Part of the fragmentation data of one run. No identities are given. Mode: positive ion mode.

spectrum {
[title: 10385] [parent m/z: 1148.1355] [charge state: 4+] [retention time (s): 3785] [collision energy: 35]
idx	mz	INTENSITY
1	690.479	85
2	770.430	114
3	818.109	69
4	819.945	141
5	826.880	265
6	869.477	70
7	876.520	151
8	905.160	120
9	911.895	62
10	925.988	244
11	952.624	138
12	961.438	326
13	1334.182	999
14	1369.746	238
15	1419.181	518
16	1419.822	68
17	1468.822	70
18	1525.080	145
}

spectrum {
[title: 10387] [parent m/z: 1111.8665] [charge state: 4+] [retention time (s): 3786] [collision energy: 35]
idx	mz	INTENSITY
1	591.759	80
2	647.031	28
3	648.281	172
4	690.999	27
5	695.841	77
6	696.586	24
7	704.947	371
8	736.979	36
9	810.352	32
10	859.488	74
11	1012.535	239
12	1050.255	27
13	1363.776	126
14	1408.705	121
15	1413.266	29
16	1518.308	999
17	1519.109	275
18	1575.072	75
}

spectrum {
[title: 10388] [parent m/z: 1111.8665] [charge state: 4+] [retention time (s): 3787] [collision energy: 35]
idx	mz	INTENSITY
1	591.745	31
2	648.585	153
3	696.160	36
4	705.112	294
5	706.086	54
6	859.641	44
7	1012.924	31
8	1013.544	160
9	1014.389	42
10	1051.081	28
11	1364.545	41
12	1365.562	91
13	1408.677	48
14	1409.753	45
15	1518.565	41
16	1519.296	386
17	1520.184	999
18	1576.403	39
}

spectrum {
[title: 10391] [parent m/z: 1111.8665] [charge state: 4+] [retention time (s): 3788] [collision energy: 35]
idx	mz	INTENSITY
1	591.972	42
2	648.521	147
3	649.477	28
4	696.177	42
5	696.955	26
6	704.827	143
7	705.581	182
8	706.435	24
9	859.761	48
10	1013.408	101
11	1014.022	144
12	1365.491	71
13	1408.742	59
14	1409.798	40
15	1414.975	29
16	1519.274	208
17	1520.205	999
18	1576.707	67
}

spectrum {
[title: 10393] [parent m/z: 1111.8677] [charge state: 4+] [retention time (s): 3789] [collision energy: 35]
idx	mz	INTENSITY
1	591.978	26
2	639.669	29
3	648.183	114
4	648.884	18
5	695.796	21
6	704.929	306
7	705.540	22
8	859.459	29
9	998.532	19
10	1012.769	116
11	1050.402	37
12	1363.905	46
13	1408.685	48
14	1413.661	36
15	1486.490	20
16	1518.527	999
17	1519.723	21
18	1574.893	34
}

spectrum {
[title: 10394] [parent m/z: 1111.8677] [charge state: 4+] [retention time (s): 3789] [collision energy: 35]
idx	mz	INTENSITY
1	591.681	33
2	639.421	21
3	648.295	75
4	649.031	64
5	696.109	44
6	705.082	281
7	706.112	29
8	859.669	49
9	1013.446	158
10	1051.437	26
11	1364.538	62
12	1365.427	60
13	1408.663	52
14	1409.809	42
15	1518.776	157
16	1519.860	999
17	1576.096	33
18	1576.942	23
}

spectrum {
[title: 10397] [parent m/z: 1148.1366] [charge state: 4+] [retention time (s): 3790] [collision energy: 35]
idx	mz	INTENSITY
1	734.909	74
2	761.945	63
3	826.906	252
4	855.432	61
5	869.558	156
6	876.496	356
7	921.626	112
8	926.036	438
9	937.954	67
10	961.346	670
11	1334.250	999
12	1369.759	623
13	1419.212	373
14	1438.896	74
15	1468.913	296
16	1525.259	274
17	1581.869	98
18	1673.298	181
}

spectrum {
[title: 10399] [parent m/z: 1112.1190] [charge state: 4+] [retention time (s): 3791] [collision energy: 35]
idx	mz	INTENSITY
1	591.791	64
2	634.622	26
3	648.219	100
4	672.942	38
5	695.967	44
6	704.867	235
7	802.957	27
8	859.369	89
9	1012.637	163
10	1013.345	36
11	1050.299	48
12	1363.865	138
13	1364.609	27
14	1408.866	86
15	1413.215	30
16	1486.502	28
17	1518.423	999
18	1574.873	67
}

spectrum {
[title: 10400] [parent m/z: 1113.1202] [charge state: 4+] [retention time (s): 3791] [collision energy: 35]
idx	mz	INTENSITY
1	592.064	45
2	639.621	50
3	648.603	176
4	696.085	42
5	705.103	392
6	706.085	58
7	859.674	52
8	1013.432	213
9	1014.408	41
10	1364.576	66
11	1365.464	106
12	1408.637	60
13	1409.721	60
14	1518.713	123
15	1519.637	999
16	1520.513	580
17	1576.183	67
18	1577.098	34
}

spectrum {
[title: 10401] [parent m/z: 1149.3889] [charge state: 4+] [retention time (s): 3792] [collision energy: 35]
idx	mz	INTENSITY
1	770.591	205
2	827.151	223
3	876.443	293
4	877.076	241
5	926.381	580
6	961.342	353
7	961.955	504
8	962.835	216
9	1335.039	804
10	1335.882	999
11	1370.137	123
12	1371.021	604
13	1420.153	301
14	1420.790	431
15	1421.465	156
16	1469.671	188
17	1470.538	232
18	1527.076	194
}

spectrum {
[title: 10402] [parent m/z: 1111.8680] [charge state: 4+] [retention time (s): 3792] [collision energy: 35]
idx	mz	INTENSITY
1	526.266	55
2	533.660	49
3	591.579	38
4	639.317	94
5	648.404	94
6	695.914	66
7	704.948	187
8	706.208	36
9	859.592	56
10	998.973	42
11	1012.550	276
12	1022.007	50
13	1070.900	41
14	1182.528	94
15	1363.977	103
16	1408.601	100
17	1518.337	999
18	1519.361	42
}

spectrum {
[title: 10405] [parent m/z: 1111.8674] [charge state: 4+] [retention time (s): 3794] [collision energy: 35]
idx	mz	INTENSITY
1	518.970	32
2	535.324	26
3	591.346	30
4	639.411	29
5	648.337	183
6	704.385	27
7	705.024	601
8	859.158	30
9	961.036	29
10	1012.736	36
11	1050.420	30
12	1182.639	53
13	1295.470	46
14	1363.651	30
15	1408.524	46
16	1518.254	999
17	1518.863	205
18	1574.741	126
}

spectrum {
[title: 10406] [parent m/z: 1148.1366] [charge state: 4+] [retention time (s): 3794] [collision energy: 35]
idx	mz	INTENSITY
1	770.700	110
2	826.828	117
3	827.630	94
4	876.393	109
5	877.139	186
6	925.896	161
7	926.642	206
8	961.389	216
9	962.133	356
10	1334.730	173
11	1335.776	999
12	1370.226	55
13	1371.045	279
14	1371.726	96
15	1420.102	220
16	1420.982	265
17	1470.186	175
18	1526.683	89
}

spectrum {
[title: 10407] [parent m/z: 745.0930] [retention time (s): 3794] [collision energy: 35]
idx	mz	INTENSITY
1	572.048	29
2	673.915	61
3	686.133	19
4	703.495	125
5	704.116	999
6	720.378	12
7	721.656	165
}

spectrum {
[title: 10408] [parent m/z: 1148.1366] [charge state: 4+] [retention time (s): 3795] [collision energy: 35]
idx	mz	INTENSITY
1	770.317	352
2	826.957	256
3	867.828	111
4	876.407	231
5	911.840	60
6	926.013	520
7	947.375	70
8	961.474	564
9	994.624	66
10	1040.668	86
11	1111.290	106
12	1334.257	999
13	1369.601	557
14	1419.174	561
15	1468.950	258
16	1525.253	270
17	1609.372	57
18	1677.941	57
}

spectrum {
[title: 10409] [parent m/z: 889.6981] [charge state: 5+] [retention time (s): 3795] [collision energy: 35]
idx	mz	INTENSITY
1	591.794	96
2	648.519	422
3	673.052	78
4	690.849	78
5	696.164	68
6	704.990	875
7	737.059	140
8	737.946	69
9	785.799	83
10	793.702	120
11	988.649	113
12	989.623	63
13	991.306	90
14	1012.662	695
15	1013.313	999
16	1014.486	86
17	1050.692	220
18	1088.082	109
}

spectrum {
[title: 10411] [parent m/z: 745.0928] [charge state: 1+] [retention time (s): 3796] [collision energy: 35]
idx	mz	INTENSITY
1	571.779	34
2	673.747	45
3	686.023	18
4	704.071	999
5	721.398	146
}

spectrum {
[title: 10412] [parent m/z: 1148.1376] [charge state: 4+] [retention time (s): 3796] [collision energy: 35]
idx	mz	INTENSITY
1	761.880	58
2	770.446	103
3	826.933	152
4	827.654	64
5	876.606	270
6	926.133	347
7	952.840	60
8	961.580	569
9	1334.505	999
10	1335.392	158
11	1369.796	158
12	1370.514	210
13	1419.505	284
14	1420.319	110
15	1469.092	170
16	1469.886	89
17	1526.037	110
18	1609.379	67
}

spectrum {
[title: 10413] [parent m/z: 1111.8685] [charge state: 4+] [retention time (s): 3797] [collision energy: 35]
idx	mz	INTENSITY
1	573.704	75
2	582.745	34
3	591.783	39
4	613.193	32
5	648.414	199
6	704.832	270
7	736.856	40
8	809.836	43
9	859.547	71
10	1012.445	144
11	1050.406	119
12	1187.965	77
13	1295.626	41
14	1363.773	111
15	1408.700	56
16	1413.540	58
17	1518.464	999
18	1574.884	49
}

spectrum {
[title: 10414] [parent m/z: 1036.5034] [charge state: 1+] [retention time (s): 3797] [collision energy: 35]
idx	mz	INTENSITY
1	310.097	21
2	691.365	11
3	709.024	16
4	837.501	19
5	838.229	28
6	871.244	51
7	889.229	17
8	932.385	29
9	982.176	50
10	1000.316	689
11	1017.403	103
12	1018.300	999
}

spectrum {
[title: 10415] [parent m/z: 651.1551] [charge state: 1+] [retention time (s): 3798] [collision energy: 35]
idx	mz	INTENSITY
1	271.053	999
2	272.087	939
3	368.148	16
4	403.161	25
5	404.225	17
6	425.242	48
7	433.248	35
8	434.259	59
9	476.215	43
10	519.059	273
11	520.113	974
12	565.921	93
13	571.136	22
14	580.279	19
15	607.610	20
16	608.219	37
17	633.535	37
18	634.340	34
}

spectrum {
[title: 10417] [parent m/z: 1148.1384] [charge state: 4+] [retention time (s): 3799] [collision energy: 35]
idx	mz	INTENSITY
1	713.903	65
2	770.523	180
3	826.931	248
4	876.545	374
5	905.091	83
6	911.879	113
7	925.896	256
8	926.547	118
9	961.616	857
10	1334.130	519
11	1334.942	999
12	1369.969	409
13	1370.829	65
14	1419.275	193
15	1419.979	357
16	1469.017	307
17	1525.289	109
18	1526.021	97
}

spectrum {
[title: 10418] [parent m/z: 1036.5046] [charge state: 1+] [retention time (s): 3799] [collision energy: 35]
idx	mz	INTENSITY
1	513.931	11
2	691.376	18
3	709.350	24
4	785.372	10
5	820.319	11
6	836.307	15
7	838.040	53
8	838.651	54
9	871.411	18
10	973.889	14
11	982.515	22
12	999.915	223
13	1000.533	502
14	1017.570	114
15	1018.253	999
16	1018.882	19
}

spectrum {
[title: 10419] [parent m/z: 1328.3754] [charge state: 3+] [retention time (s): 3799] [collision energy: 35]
idx	mz	INTENSITY
1	1356.774	352
2	1357.621	850
3	1358.449	359
4	1371.122	707
5	1372.036	370
6	1407.189	671
7	1420.431	309
8	1421.447	194
9	1463.441	981
10	1464.395	639
11	1476.534	320
12	1477.197	434
13	1478.036	481
14	1604.656	777
15	1605.377	999
16	1606.068	770
17	1618.344	763
18	1619.386	933
}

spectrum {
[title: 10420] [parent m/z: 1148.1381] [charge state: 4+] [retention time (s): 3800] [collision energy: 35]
idx	mz	INTENSITY
1	770.637	170
2	826.998	280
3	876.699	341
4	877.592	116
5	912.173	120
6	926.194	433
7	961.676	706
8	962.580	206
9	1334.665	244
10	1335.321	529
11	1335.960	999
12	1370.475	226
13	1371.378	489
14	1420.052	281
15	1420.955	398
16	1469.625	154
17	1470.524	250
18	1526.851	167
}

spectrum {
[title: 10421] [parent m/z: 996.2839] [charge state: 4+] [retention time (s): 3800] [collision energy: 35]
idx	mz	INTENSITY
1	859.428	275
2	886.387	203
3	909.573	625
4	910.591	221
5	914.263	668
6	937.997	403
7	1069.290	211
8	1070.323	269
9	1080.991	252
10	1081.673	999
11	1082.562	251
12	1130.633	387
13	1131.902	419
14	1187.298	374
15	1206.528	188
16	1216.354	753
17	1240.323	199
18	1371.038	560
}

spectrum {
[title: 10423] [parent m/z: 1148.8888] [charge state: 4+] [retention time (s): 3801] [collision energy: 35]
idx	mz	INTENSITY
1	770.526	131
2	826.913	206
3	876.425	259
4	877.072	138
5	905.128	65
6	911.913	65
7	926.175	422
8	952.657	63
9	961.698	716
10	1334.132	304
11	1335.098	999
12	1370.112	315
13	1370.814	220
14	1419.549	302
15	1420.269	243
16	1468.764	92
17	1469.673	243
18	1525.765	92
}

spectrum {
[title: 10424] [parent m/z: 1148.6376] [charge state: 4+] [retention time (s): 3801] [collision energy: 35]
idx	mz	INTENSITY
1	770.396	229
2	826.905	336
3	876.553	522
4	904.927	136
5	926.041	572
6	961.578	999
7	962.527	115
8	1334.201	896
9	1334.997	945
10	1369.930	570
11	1370.773	161
12	1419.172	420
13	1419.813	320
14	1420.422	259
15	1468.702	106
16	1469.622	344
17	1525.456	156
18	1673.546	109
}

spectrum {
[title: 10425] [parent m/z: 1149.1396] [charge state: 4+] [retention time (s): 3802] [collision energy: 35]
idx	mz	INTENSITY
1	770.579	238
2	827.203	333
3	876.661	561
4	925.879	366
5	926.642	386
6	961.492	531
7	962.193	507
8	1334.533	512
9	1335.261	999
10	1335.940	547
11	1370.155	260
12	1370.789	283
13	1371.472	296
14	1419.987	542
15	1420.813	385
16	1469.812	313
17	1470.437	144
18	1526.577	214
}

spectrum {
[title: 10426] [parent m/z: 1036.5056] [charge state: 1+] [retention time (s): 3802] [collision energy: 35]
idx	mz	INTENSITY
1	461.386	11
2	837.111	18
3	838.176	111
4	852.944	12
5	856.117	49
6	937.563	13
7	982.645	26
8	999.244	59
9	1000.297	858
10	1017.721	231
11	1018.402	999
}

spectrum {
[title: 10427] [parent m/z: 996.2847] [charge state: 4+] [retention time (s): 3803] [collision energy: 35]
idx	mz	INTENSITY
1	803.981	212
2	860.599	396
3	886.690	470
4	909.805	344
5	910.532	368
6	914.724	565
7	939.016	257
8	1081.225	999
9	1081.943	534
10	1117.246	284
11	1129.296	244
12	1130.787	496
13	1131.580	268
14	1170.838	248
15	1214.860	226
16	1215.790	610
17	1370.512	703
18	1371.393	239
}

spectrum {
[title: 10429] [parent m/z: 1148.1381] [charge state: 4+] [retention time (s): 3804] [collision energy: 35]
idx	mz	INTENSITY
1	714.040	80
2	770.421	236
3	827.095	268
4	867.648	85
5	876.459	384
6	877.205	158
7	905.206	99
8	926.109	625
9	961.430	696
10	962.078	364
11	1334.518	999
12	1335.322	918
13	1370.089	505
14	1370.902	397
15	1419.506	298
16	1420.337	503
17	1469.447	358
18	1526.038	235
}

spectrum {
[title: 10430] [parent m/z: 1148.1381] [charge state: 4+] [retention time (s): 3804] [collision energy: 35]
idx	mz	INTENSITY
1	770.418	105
2	827.015	234
3	876.607	358
4	912.681	78
5	926.170	362
6	961.417	362
7	962.158	347
8	1334.544	359
9	1335.523	999
10	1370.085	145
11	1370.750	260
12	1371.432	174
13	1419.628	154
14	1420.544	397
15	1469.227	100
16	1470.193	218
17	1526.152	116
18	1526.941	66
}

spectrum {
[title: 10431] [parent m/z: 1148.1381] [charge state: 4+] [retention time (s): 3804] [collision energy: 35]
idx	mz	INTENSITY
1	686.500	72
2	714.043	55
3	770.414	73
4	819.950	40
5	826.967	138
6	869.515	59
7	876.246	206
8	877.095	38
9	905.204	67
10	912.205	52
11	926.076	282
12	961.434	607
13	1334.397	999
14	1369.935	331
15	1419.221	243
16	1419.855	152
17	1468.785	84
18	1525.591	72
}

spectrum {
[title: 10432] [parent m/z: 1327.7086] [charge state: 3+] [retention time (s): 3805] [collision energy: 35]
idx	mz	INTENSITY
1	1119.282	109
2	1356.319	306
3	1357.326	509
4	1370.121	426
5	1370.980	496
6	1405.957	113
7	1406.766	245
8	1420.169	257
9	1421.150	140
10	1462.709	512
11	1463.527	464
12	1475.631	186
13	1476.539	573
14	1477.514	292
15	1604.156	444
16	1605.059	765
17	1618.031	999
18	1619.112	449
}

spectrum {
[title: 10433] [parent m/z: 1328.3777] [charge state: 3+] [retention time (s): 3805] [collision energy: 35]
idx	mz	INTENSITY
1	1357.513	664
2	1358.473	323
3	1370.508	165
4	1371.203	321
5	1371.991	190
6	1407.031	409
7	1408.004	175
8	1421.063	295
9	1463.166	474
10	1464.011	666
11	1476.663	212
12	1477.547	399
13	1604.374	257
14	1605.183	999
15	1606.170	538
16	1618.665	524
17	1619.393	305
18	1620.130	136
}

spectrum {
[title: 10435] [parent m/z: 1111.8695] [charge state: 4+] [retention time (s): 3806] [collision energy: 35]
idx	mz	INTENSITY
1	591.693	34
2	639.675	31
3	648.514	137
4	696.041	44
5	704.802	235
6	705.458	86
7	859.386	31
8	860.029	17
9	1013.036	141
10	1050.782	25
11	1295.753	18
12	1364.032	74
13	1364.768	63
14	1408.712	55
15	1409.740	26
16	1518.986	999
17	1575.073	38
18	1576.070	19
}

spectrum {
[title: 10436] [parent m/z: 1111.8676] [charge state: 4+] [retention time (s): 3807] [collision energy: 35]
idx	mz	INTENSITY
1	592.037	62
2	648.329	115
3	649.098	29
4	696.081	76
5	705.047	281
6	859.491	62
7	1012.727	171
8	1050.602	45
9	1364.028	111
10	1364.897	24
11	1408.706	85
12	1409.887	23
13	1518.074	106
14	1518.804	999
15	1519.871	29
16	1550.892	29
17	1574.921	31
18	1575.771	27
}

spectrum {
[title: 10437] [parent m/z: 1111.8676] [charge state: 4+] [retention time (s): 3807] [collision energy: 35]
idx	mz	INTENSITY
1	591.787	46
2	639.635	26
3	648.553	127
4	695.983	53
5	705.046	345
6	706.090	31
7	859.711	46
8	1012.641	30
9	1013.274	215
10	1051.011	39
11	1364.162	51
12	1365.024	110
13	1408.737	71
14	1409.691	55
15	1518.188	22
16	1519.132	999
17	1520.034	364
18	1576.057	52
}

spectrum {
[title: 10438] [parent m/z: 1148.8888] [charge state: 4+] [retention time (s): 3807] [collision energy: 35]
idx	mz	INTENSITY
1	770.337	140
2	827.043	260
3	876.348	294
4	877.123	257
5	905.104	104
6	912.125	110
7	925.944	386
8	926.570	181
9	961.609	999
10	1334.637	997
11	1335.388	774
12	1370.008	364
13	1370.827	338
14	1419.536	370
15	1420.370	269
16	1469.191	217
17	1469.936	215
18	1525.933	182
}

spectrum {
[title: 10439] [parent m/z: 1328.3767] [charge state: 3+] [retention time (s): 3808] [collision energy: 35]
idx	mz	INTENSITY
1	1357.458	845
2	1358.449	399
3	1370.606	273
4	1371.519	441
5	1406.593	382
6	1407.680	423
7	1420.110	167
8	1420.845	150
9	1421.636	147
10	1463.075	546
11	1464.047	999
12	1477.028	536
13	1478.013	261
14	1604.589	643
15	1605.306	891
16	1606.155	727
17	1618.773	694
18	1619.643	400
}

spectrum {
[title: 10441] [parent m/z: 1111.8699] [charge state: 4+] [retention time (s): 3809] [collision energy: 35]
idx	mz	INTENSITY
1	591.729	53
2	639.731	39
3	648.460	237
4	695.934	61
5	705.034	393
6	737.196	34
7	859.376	79
8	1013.027	275
9	1050.599	41
10	1295.759	34
11	1363.995	76
12	1364.796	92
13	1408.735	124
14	1409.802	35
15	1518.734	999
16	1519.416	663
17	1575.251	61
18	1575.931	37
}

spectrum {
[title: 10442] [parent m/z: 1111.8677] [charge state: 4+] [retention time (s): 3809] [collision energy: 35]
idx	mz	INTENSITY
1	591.739	40
2	639.442	80
3	648.323	176
4	649.037	33
5	696.106	76
6	704.960	472
7	859.630	77
8	1012.865	248
9	1050.647	37
10	1364.007	131
11	1364.804	34
12	1408.720	118
13	1409.859	28
14	1413.622	35
15	1518.334	592
16	1519.034	999
17	1520.049	44
18	1575.196	82
}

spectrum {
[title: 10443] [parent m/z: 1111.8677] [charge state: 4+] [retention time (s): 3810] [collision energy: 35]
idx	mz	INTENSITY
1	591.878	65
2	648.509	211
3	696.135	65
4	704.811	364
5	705.593	186
6	859.921	89
7	1013.265	317
8	1050.902	72
9	1295.797	47
10	1364.613	135
11	1365.275	54
12	1408.716	105
13	1409.827	60
14	1486.674	45
15	1518.685	288
16	1519.292	999
17	1519.978	732
18	1575.600	84
}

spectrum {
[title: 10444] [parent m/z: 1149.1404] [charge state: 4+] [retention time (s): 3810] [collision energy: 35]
idx	mz	INTENSITY
1	770.659	187
2	827.030	301
3	876.593	464
4	912.032	111
5	925.961	332
6	926.584	248
7	961.671	999
8	962.613	149
9	1334.521	472
10	1335.217	891
11	1335.886	706
12	1370.081	267
13	1370.973	497
14	1419.584	139
15	1420.537	550
16	1469.565	330
17	1470.334	175
18	1526.492	172
}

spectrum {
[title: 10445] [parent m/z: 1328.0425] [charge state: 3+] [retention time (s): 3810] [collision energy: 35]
idx	mz	INTENSITY
1	1356.276	193
2	1357.112	773
3	1357.831	692
4	1370.115	270
5	1371.114	719
6	1407.239	566
7	1419.858	234
8	1462.602	419
9	1463.403	978
10	1464.243	302
11	1476.211	292
12	1477.094	599
13	1477.954	306
14	1604.078	352
15	1604.746	959
16	1605.572	999
17	1618.179	702
18	1619.229	745
}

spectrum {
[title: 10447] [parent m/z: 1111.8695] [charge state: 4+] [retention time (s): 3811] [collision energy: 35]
idx	mz	INTENSITY
1	582.972	35
2	591.948	71
3	639.556	36
4	648.543	260
5	696.133	116
6	704.997	457
7	706.016	44
8	859.730	112
9	1012.734	160
10	1013.428	166
11	1363.998	119
12	1364.684	128
13	1408.828	143
14	1409.803	37
15	1413.932	35
16	1518.712	999
17	1519.544	937
18	1575.563	66
}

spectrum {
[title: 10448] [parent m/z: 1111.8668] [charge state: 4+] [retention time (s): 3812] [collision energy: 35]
idx	mz	INTENSITY
1	591.738	33
2	639.419	32
3	648.234	97
4	648.925	41
5	695.978	47
6	705.021	356
7	859.547	67
8	1012.684	174
9	1013.397	38
10	1050.432	45
11	1295.729	31
12	1363.907	161
13	1408.729	84
14	1486.406	45
15	1518.615	999
16	1519.386	192
17	1550.498	29
18	1575.057	60
}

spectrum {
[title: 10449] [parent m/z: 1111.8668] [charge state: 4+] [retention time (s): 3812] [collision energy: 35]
idx	mz	INTENSITY
1	591.970	62
2	648.312	130
3	648.993	58
4	696.141	58
5	704.793	193
6	705.623	178
7	859.587	59
8	1013.248	237
9	1051.387	43
10	1364.036	65
11	1364.954	115
12	1408.718	81
13	1409.693	44
14	1518.250	54
15	1519.107	999
16	1520.005	580
17	1575.363	46
18	1576.002	40
}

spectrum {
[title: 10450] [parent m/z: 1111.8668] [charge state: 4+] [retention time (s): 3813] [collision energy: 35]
idx	mz	INTENSITY
1	648.395	138
2	696.143	47
3	704.937	276
4	810.004	16
5	859.338	63
6	1012.639	163
7	1013.832	14
8	1050.487	29
9	1182.670	25
10	1295.764	19
11	1363.898	135
12	1408.767	82
13	1413.697	17
14	1486.152	21
15	1518.480	999
16	1519.509	18
17	1550.311	21
18	1575.057	51
}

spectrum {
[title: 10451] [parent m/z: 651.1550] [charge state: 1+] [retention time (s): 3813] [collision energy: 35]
idx	mz	INTENSITY
1	271.034	999
2	403.090	32
3	433.047	41
4	475.209	36
5	501.179	17
6	519.128	596
7	565.004	48
8	633.197	17
}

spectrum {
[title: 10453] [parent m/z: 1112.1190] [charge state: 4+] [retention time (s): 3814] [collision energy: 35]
idx	mz	INTENSITY
1	591.695	39
2	639.510	23
3	648.348	108
4	649.076	21
5	695.925	46
6	704.969	227
7	753.731	28
8	859.406	68
9	1012.667	119
10	1182.596	24
11	1363.732	106
12	1364.459	42
13	1408.673	70
14	1470.201	20
15	1486.385	35
16	1518.456	999
17	1574.810	56
18	1575.526	61
}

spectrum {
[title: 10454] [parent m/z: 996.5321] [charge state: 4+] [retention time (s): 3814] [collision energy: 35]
idx	mz	INTENSITY
1	803.688	246
2	808.859	197
3	860.074	187
4	909.972	999
5	914.448	449
6	975.966	670
7	976.725	714
8	1068.537	226
9	1070.199	300
10	1070.864	822
11	1081.189	505
12	1081.972	811
13	1082.797	558
14	1131.416	844
15	1132.264	309
16	1216.292	307
17	1217.304	529
18	1371.064	306
}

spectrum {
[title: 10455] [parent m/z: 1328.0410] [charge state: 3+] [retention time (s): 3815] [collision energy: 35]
idx	mz	INTENSITY
1	771.174	146
2	1356.929	703
3	1357.992	400
4	1370.083	213
5	1371.130	665
6	1406.163	217
7	1407.159	412
8	1420.446	287
9	1421.444	120
10	1463.072	841
11	1464.096	467
12	1476.399	469
13	1477.501	482
14	1603.816	130
15	1604.641	999
16	1605.618	897
17	1618.114	494
18	1619.112	753
}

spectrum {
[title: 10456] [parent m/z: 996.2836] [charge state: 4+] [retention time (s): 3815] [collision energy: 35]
idx	mz	INTENSITY
1	775.259	325
2	859.678	266
3	860.537	375
4	887.041	360
5	908.929	244
6	909.827	347
7	914.136	349
8	937.012	268
9	937.987	536
10	975.786	571
11	1070.326	286
12	1080.255	244
13	1081.308	440
14	1082.265	411
15	1130.850	999
16	1187.637	440
17	1216.960	412
18	1370.470	346
}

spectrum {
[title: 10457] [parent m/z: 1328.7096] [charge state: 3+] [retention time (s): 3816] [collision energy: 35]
idx	mz	INTENSITY
1	773.139	93
2	1038.403	75
3	1119.701	105
4	1357.608	509
5	1358.510	444
6	1371.296	197
7	1372.021	124
8	1407.516	336
9	1420.977	93
10	1463.502	659
11	1464.611	553
12	1477.650	292
13	1604.421	90
14	1605.131	690
15	1606.128	999
16	1618.706	213
17	1619.469	181
18	1620.076	113
}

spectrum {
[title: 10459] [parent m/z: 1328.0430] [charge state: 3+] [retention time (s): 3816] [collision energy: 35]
idx	mz	INTENSITY
1	1356.554	257
2	1357.261	368
3	1357.949	422
4	1370.178	176
5	1370.792	192
6	1371.595	359
7	1406.813	204
8	1407.472	172
9	1462.483	203
10	1463.258	584
11	1463.956	507
12	1476.224	201
13	1477.229	529
14	1604.837	999
15	1605.754	514
16	1617.772	314
17	1618.680	535
18	1619.467	255
}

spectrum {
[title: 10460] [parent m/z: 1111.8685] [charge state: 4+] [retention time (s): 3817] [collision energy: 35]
idx	mz	INTENSITY
1	592.048	39
2	612.955	15
3	639.406	41
4	648.442	124
5	682.387	15
6	690.962	20
7	696.146	37
8	704.967	234
9	809.961	25
10	859.727	33
11	1012.707	189
12	1050.432	53
13	1363.976	88
14	1408.705	56
15	1409.697	22
16	1413.368	22
17	1518.476	999
18	1575.046	36
}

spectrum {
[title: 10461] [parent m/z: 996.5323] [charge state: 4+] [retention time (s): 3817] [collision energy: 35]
idx	mz	INTENSITY
1	804.010	375
2	860.049	277
3	909.281	455
4	910.086	918
5	914.226	481
6	914.869	334
7	975.543	762
8	1068.936	302
9	1070.392	570
10	1071.017	781
11	1081.376	966
12	1082.192	999
13	1130.625	416
14	1131.358	513
15	1187.794	550
16	1216.042	957
17	1216.888	384
18	1371.191	333
}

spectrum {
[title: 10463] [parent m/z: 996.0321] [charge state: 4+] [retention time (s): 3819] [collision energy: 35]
idx	mz	INTENSITY
1	571.363	241
2	775.271	264
3	833.384	466
4	909.277	191
5	910.067	209
6	914.323	827
7	919.565	152
8	937.512	171
9	974.089	207
10	1070.190	237
11	1081.139	270
12	1081.865	787
13	1119.625	171
14	1130.201	253
15	1131.083	305
16	1215.625	999
17	1369.779	180
18	1529.992	157
}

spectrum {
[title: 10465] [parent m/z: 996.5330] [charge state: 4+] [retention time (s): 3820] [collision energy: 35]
idx	mz	INTENSITY
1	860.745	483
2	905.274	336
3	909.258	639
4	910.134	418
5	913.906	312
6	914.889	367
7	976.515	403
8	1009.117	407
9	1068.060	275
10	1070.334	848
11	1071.062	419
12	1081.409	590
13	1082.255	999
14	1119.486	297
15	1131.140	403
16	1187.678	359
17	1215.798	655
18	1216.791	609
}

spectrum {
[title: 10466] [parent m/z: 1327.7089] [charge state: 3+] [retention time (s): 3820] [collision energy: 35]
idx	mz	INTENSITY
1	771.044	192
2	1356.532	561
3	1357.224	385
4	1357.871	352
5	1369.631	221
6	1370.572	668
7	1405.975	247
8	1407.009	448
9	1420.521	307
10	1462.560	626
11	1463.531	755
12	1476.290	298
13	1476.996	712
14	1604.128	886
15	1605.154	999
16	1617.224	209
17	1618.092	750
18	1619.036	655
}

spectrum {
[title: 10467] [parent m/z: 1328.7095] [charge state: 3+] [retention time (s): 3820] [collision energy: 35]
idx	mz	INTENSITY
1	773.181	113
2	1357.552	522
3	1358.457	454
4	1371.167	136
5	1372.045	233
6	1406.621	125
7	1407.308	235
8	1408.004	222
9	1421.509	127
10	1463.137	339
11	1464.221	899
12	1477.515	253
13	1604.755	410
14	1605.391	466
15	1606.161	999
16	1618.675	199
17	1619.309	201
18	1620.089	175
}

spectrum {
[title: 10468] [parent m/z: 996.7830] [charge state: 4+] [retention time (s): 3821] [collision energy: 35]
idx	mz	INTENSITY
1	860.587	410
2	906.214	250
3	909.881	260
4	910.731	333
5	914.896	171
6	938.931	185
7	975.829	336
8	976.597	579
9	1067.919	272
10	1068.816	307
11	1069.916	199
12	1070.896	999
13	1081.402	337
14	1082.104	564
15	1131.147	302
16	1132.281	505
17	1216.333	455
18	1217.470	350
}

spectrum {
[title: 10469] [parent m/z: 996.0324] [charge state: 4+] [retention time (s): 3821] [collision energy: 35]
idx	mz	INTENSITY
1	833.495	231
2	859.483	206
3	886.681	283
4	909.968	433
5	911.163	240
6	914.423	999
7	918.285	247
8	937.848	212
9	978.210	238
10	1068.095	268
11	1080.914	556
12	1131.007	647
13	1131.697	209
14	1157.190	383
15	1188.317	336
16	1240.727	197
17	1401.792	218
18	1462.743	191
}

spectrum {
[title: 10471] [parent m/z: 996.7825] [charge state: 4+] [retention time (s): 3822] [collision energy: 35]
idx	mz	INTENSITY
1	860.038	156
2	905.451	249
3	910.662	143
4	914.490	184
5	976.491	409
6	1067.948	188
7	1069.574	156
8	1070.797	999
9	1081.614	162
10	1082.533	633
11	1118.525	177
12	1119.588	186
13	1131.430	421
14	1132.371	158
15	1158.338	148
16	1188.156	185
17	1215.979	138
18	1217.010	421
}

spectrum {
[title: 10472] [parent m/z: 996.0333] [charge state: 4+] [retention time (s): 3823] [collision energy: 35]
idx	mz	INTENSITY
1	588.305	317
2	810.592	273
3	860.169	534
4	886.722	918
5	909.327	631
6	914.393	232
7	919.538	261
8	928.413	354
9	975.141	329
10	976.501	422
11	1067.927	344
12	1081.253	730
13	1082.273	477
14	1127.843	265
15	1131.633	412
16	1201.405	247
17	1215.934	999
18	1529.555	247
}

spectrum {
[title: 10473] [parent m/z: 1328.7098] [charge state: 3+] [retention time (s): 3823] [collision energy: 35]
idx	mz	INTENSITY
1	773.164	84
2	1203.549	104
3	1357.135	210
4	1358.014	556
5	1358.949	166
6	1371.482	197
7	1407.073	179
8	1407.943	208
9	1421.344	76
10	1463.121	211
11	1464.376	999
12	1477.009	101
13	1478.053	197
14	1604.490	106
15	1605.229	636
16	1606.191	773
17	1618.895	145
18	1619.691	298
}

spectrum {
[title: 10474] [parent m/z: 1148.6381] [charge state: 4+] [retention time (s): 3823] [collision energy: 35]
idx	mz	INTENSITY
1	770.602	115
2	818.249	43
3	826.862	99
4	827.514	94
5	876.596	352
6	905.135	84
7	926.022	363
8	961.594	764
9	1334.140	541
10	1334.907	999
11	1369.913	289
12	1370.664	198
13	1419.202	256
14	1420.026	411
15	1469.268	324
16	1525.548	131
17	1526.355	55
18	1609.595	68
}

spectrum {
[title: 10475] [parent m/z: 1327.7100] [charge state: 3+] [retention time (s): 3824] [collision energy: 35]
idx	mz	INTENSITY
1	1356.475	479
2	1357.463	510
3	1370.580	616
4	1371.431	260
5	1405.986	237
6	1406.835	309
7	1419.725	194
8	1420.484	226
9	1462.276	284
10	1462.897	368
11	1463.534	699
12	1476.094	370
13	1477.032	494
14	1603.800	240
15	1604.671	983
16	1605.468	341
17	1618.283	999
18	1619.419	201
}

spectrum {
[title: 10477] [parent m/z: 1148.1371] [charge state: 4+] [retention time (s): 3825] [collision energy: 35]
idx	mz	INTENSITY
1	686.574	73
2	770.459	138
3	826.879	182
4	827.492	90
5	876.545	514
6	904.963	72
7	911.829	82
8	925.954	445
9	961.628	845
10	1334.139	429
11	1334.864	999
12	1370.110	498
13	1370.948	136
14	1419.565	532
15	1420.220	158
16	1468.995	333
17	1469.908	79
18	1525.750	159
}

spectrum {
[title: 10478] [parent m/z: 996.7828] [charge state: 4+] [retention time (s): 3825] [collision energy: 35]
idx	mz	INTENSITY
1	909.693	352
2	910.752	688
3	915.340	259
4	938.886	420
5	976.136	818
6	1067.869	225
7	1069.366	295
8	1070.741	999
9	1081.937	934
10	1082.802	430
11	1117.729	272
12	1130.315	242
13	1131.403	553
14	1132.461	395
15	1157.979	352
16	1187.974	221
17	1216.749	775
18	1240.456	239
}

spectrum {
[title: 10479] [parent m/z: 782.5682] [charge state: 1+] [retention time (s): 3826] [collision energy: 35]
idx	mz	INTENSITY
1	271.028	418
2	272.003	110
3	460.501	125
4	498.912	126
5	501.249	103
6	502.374	999
7	520.252	332
8	600.435	164
9	601.105	455
10	611.291	175
11	620.393	104
12	650.257	204
13	652.769	247
14	653.530	147
15	695.780	104
16	737.543	120
17	750.203	131
18	764.215	453
}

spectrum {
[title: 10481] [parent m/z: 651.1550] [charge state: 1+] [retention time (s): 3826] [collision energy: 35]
idx	mz	INTENSITY
1	271.061	999
2	313.220	16
3	403.135	16
4	433.061	54
5	475.284	32
6	501.217	20
7	519.118	623
8	565.054	57
9	633.158	12
}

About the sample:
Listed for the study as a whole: Petroselinum crispum, blank sample
Acquired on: LTQ-FT (Thermo Fisher Scientific)
Sample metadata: cultivar: Paramount; organism: Petroselinum crispum; treatment: greenhouse grown, 34S labeled; tissue: shoot
Study: LC-MS analysis of parsley
Accession: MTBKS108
